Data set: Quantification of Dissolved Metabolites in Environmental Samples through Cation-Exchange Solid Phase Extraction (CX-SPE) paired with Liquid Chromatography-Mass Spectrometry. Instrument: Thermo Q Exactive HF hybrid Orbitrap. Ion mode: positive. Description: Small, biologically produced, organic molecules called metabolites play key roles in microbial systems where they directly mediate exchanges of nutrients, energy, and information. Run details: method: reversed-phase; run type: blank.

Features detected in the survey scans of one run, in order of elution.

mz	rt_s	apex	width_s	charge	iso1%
134.090	201	1.8e5	5	-	-
142.997	201	1.0e5	39	-	-
232.977	201	9.9e4	13	-	-
139.988	202	1.3e5	5	-	-
374.907	202	1.0e5	18	-	-
165.985	202	2.7e5	5	-	-
195.045	202	1.0e5	8	-	-
111.044	202	1.2e5	4	-	-
160.010	202	1.0e5	67	-	-
271.152	203	9.6e4	10	-	-
149.016	203	1.6e5	36	-	-
197.500	203	1.1e5	3	-	-
183.000	204	1.8e5	2	-	-
141.091	204	1.1e5	2	-	-
121.021	204	3.5e5	54	-	-
160.031	204	1.0e5	5	-	-
222.533	205	2.4e5	8	-	-
139.988	205	1.1e5	5	-	-
129.930	205	9.9e4	5	-	-
219.048	206	2.8e5	18	-	-
142.123	206	2.6e5	5	-	-
335.934	206	1.5e5	4	-	-
222.535	207	2.1e5	3	-	-
361.616	207	9.8e4	3	-	-
436.044	207	9.8e4	7	-	-
110.522	208	1.3e5	4	-	-
334.909	208	9.4e4	49	-	-
163.003	208	3.0e5	10	-	-
139.988	208	1.3e5	2	-	-
119.955	209	1.8e5	2	-	-
103.010	209	9.9e4	2	-	-
142.949	209	1.8e5	2	-	-
222.533	209	2.3e5	5	-	-
335.933	209	1.3e5	4	-	-
390.038	209	1.0e5	8	-	-
177.011	210	1.2e5	11	-	-
302.952	210	1.0e5	4	-	-
358.244	210	1.1e5	5	-	-
152.016	210	1.1e5	5	-	-
92.523	210	1.0e5	11	-	-
173.995	210	9.6e4	2	-	-
185.982	211	2.0e5	2	-	-
204.009	211	1.8e5	18	-	-
223.013	211	1.1e5	13	-	-
215.090	211	2.9e5	98	-	-
194.118	211	1.7e5	54	-	-
342.213	211	1.5e5	5	-	-
347.168	211	1.2e5	5	-	-
165.985	211	2.8e5	7	-	-
171.102	211	9.9e4	8	-	-
99.014	212	9.8e4	7	-	-
250.461	212	9.5e4	5	-	-
135.044	212	2.2e5	6	-	-
139.988	212	1.1e5	3	-	-
104.031	213	1.8e5	5	-	-
222.535	213	2.3e5	6	-	-
152.017	213	1.1e5	10	-	-
121.030	213	1.0e5	10	-	-
251.186	214	6.0e5	8	-	-
296.243	214	1.3e5	8	-	-
165.985	214	2.3e5	1	-	-
252.045	214	1.9e5	5	-	-
226.046	214	1.0e5	5	-	-
275.938	214	9.8e4	21	-	-
105.034	214	1.6e5	6	-	-
275.061	214	1.9e5	4	-	-
235.076	214	1.6e5	6	-	-
206.039	215	3.0e5	5	-	-
270.998	215	1.1e5	5	-	-
117.042	215	9.5e4	7	-	-
224.050	215	2.9e5	5	-	-
235.038	215	1.8e5	5	-	-
298.993	215	1.7e5	5	-	-
274.171	215	1.3e5	10	-	-
177.011	215	1.2e5	6	-	-
204.009	215	1.7e5	4	-	-
141.091	216	1.2e5	5	-	-
326.988	216	9.9e4	4	-	-
139.988	217	1.4e5	6	-	-
179.064	217	9.8e4	4	-	-
251.915	217	1.0e5	25	-	-
177.010	218	1.2e5	5	-	-
232.978	218	1.1e5	7	-	-
203.514	218	9.5e4	2	-	-
460.312	218	1.3e5	4	-	-
283.142	218	9.6e4	7	-	-
415.254	218	2.4e5	4	-	-
110.522	218	1.6e5	8	-	-
124.041	218	1.2e5	2	-	-
437.236	219	4.4e5	4	1	25
241.105	219	2.5e5	4	-	-
264.181	219	1.3e5	3	-	-
156.966	219	1.0e5	26	-	-
236.149	219	1.2e5	2	-	-
155.993	219	1.0e5	4	-	-
139.988	219	1.0e5	1	-	-
219.123	219	9.7e4	3	-	-
113.060	219	2.7e5	4	-	-
102.533	220	1.2e5	3	-	-
204.009	220	1.5e5	4	-	-
219.048	221	2.2e5	10	-	-
110.522	221	1.6e5	2	-	-
369.288	221	1.6e5	6	-	-
165.985	221	2.7e5	3	-	-
563.317	221	1.1e5	4	-	-
144.046	222	1.2e5	3	-	-
446.260	222	4.5e5	3	1	23
102.533	222	1.0e5	3	-	-
165.985	223	2.7e5	4	-	-
173.081	223	6.1e5	3	-	-
277.087	223	2.3e5	4	-	-
155.071	223	1.6e5	4	-	-
305.082	223	1.3e5	4	-	-
333.076	223	1.2e5	4	-	-
206.474	223	1.0e5	3	-	-
353.958	223	9.6e4	13	-	-
222.534	224	2.4e5	2	-	-
111.044	224	1.4e5	3	-	-
197.500	224	1.2e5	6	-	-
189.060	224	1.0e5	10	-	-
204.009	224	1.8e5	18	-	-
375.292	224	1.5e5	6	-	-
103.032	224	1.0e5	6	-	-
240.093	224	9.9e4	4	-	-
188.564	225	2.3e5	14	-	-
110.522	225	1.7e5	4	-	-
361.616	225	1.4e5	6	-	-
104.031	225	2.4e5	12	-	-
102.533	225	1.4e5	5	-	-
97.515	226	1.0e5	6	-	-
172.032	226	1.5e5	12	-	-
110.522	226	2.0e5	3	-	-
123.049	226	1.7e5	2	-	-
212.977	226	2.4e5	129	-	-
165.985	226	2.3e5	2	-	-
190.482	227	1.1e5	17	-	-
143.485	227	1.0e5	6	-	-
298.087	228	3.3e5	5	-	-
169.086	228	2.9e5	5	-	-
275.071	228	2.2e5	5	-	-
152.998	228	6.1e5	3	-	-
270.092	228	1.4e5	6	-	-
155.993	228	1.0e5	5	-	-
163.003	228	3.2e5	26	-	-
188.564	229	2.5e5	7	-	-
222.536	229	1.8e5	2	-	-
177.011	229	1.6e5	6	-	-
165.985	229	2.8e5	5	-	-
152.998	229	6.0e5	15	-	-
141.091	229	1.1e5	6	-	-
308.446	229	1.1e5	24	-	-
197.500	229	1.0e5	4	-	-
369.288	230	1.6e5	3	-	-
145.076	230	2.3e5	120	-	-
349.073	230	1.1e5	30	-	-
236.549	230	1.1e5	16	-	-
228.081	231	3.7e5	5	-	-
104.031	231	2.4e5	8	-	-
264.459	231	1.9e5	7	-	-
151.092	231	1.1e5	5	-	-
274.993	231	9.5e4	28	-	-
228.106	231	9.7e4	2	-	-
222.536	232	2.0e5	1	-	-
110.522	232	1.6e5	3	-	-
236.113	232	1.1e5	3	-	-
109.102	232	1.1e5	8	-	-
269.108	232	1.1e5	3	-	-
216.045	232	1.0e5	70	-	-
152.017	232	1.0e5	2	-	-
183.078	233	1.1e5	3	-	-
283.951	233	9.5e4	6	-	-
177.010	233	1.1e5	2	-	-
152.017	233	1.0e5	9	-	-
302.953	233	9.9e4	8	-	-
149.023	234	1.1e5	13	-	-
102.533	234	1.4e5	2	-	-
170.118	234	1.2e5	4	-	-
188.128	234	9.8e4	3	-	-
219.048	234	2.3e5	19	-	-
172.032	234	1.7e5	18	-	-
224.977	234	9.4e4	9	-	-
177.011	235	1.1e5	3	-	-
343.605	235	1.2e5	2	-	-
232.978	235	1.1e5	8	-	-
247.501	235	1.0e5	7	-	-
317.451	235	9.8e4	14	-	-
165.985	235	2.3e5	3	-	-
182.948	235	1.0e5	13	-	-
222.535	236	2.4e5	9	-	-
110.522	236	2.0e5	4	-	-
155.993	236	1.1e5	7	-	-
151.023	237	1.1e5	27	-	-
177.010	237	9.4e4	3	-	-
158.521	237	1.3e5	13	-	-
316.950	238	1.8e5	4	-	-
120.015	238	1.5e5	3	-	-
188.563	238	2.3e5	2	-	-
110.522	239	2.1e5	2	-	-
563.317	239	1.1e5	15	-	-
143.011	239	1.1e5	5	-	-
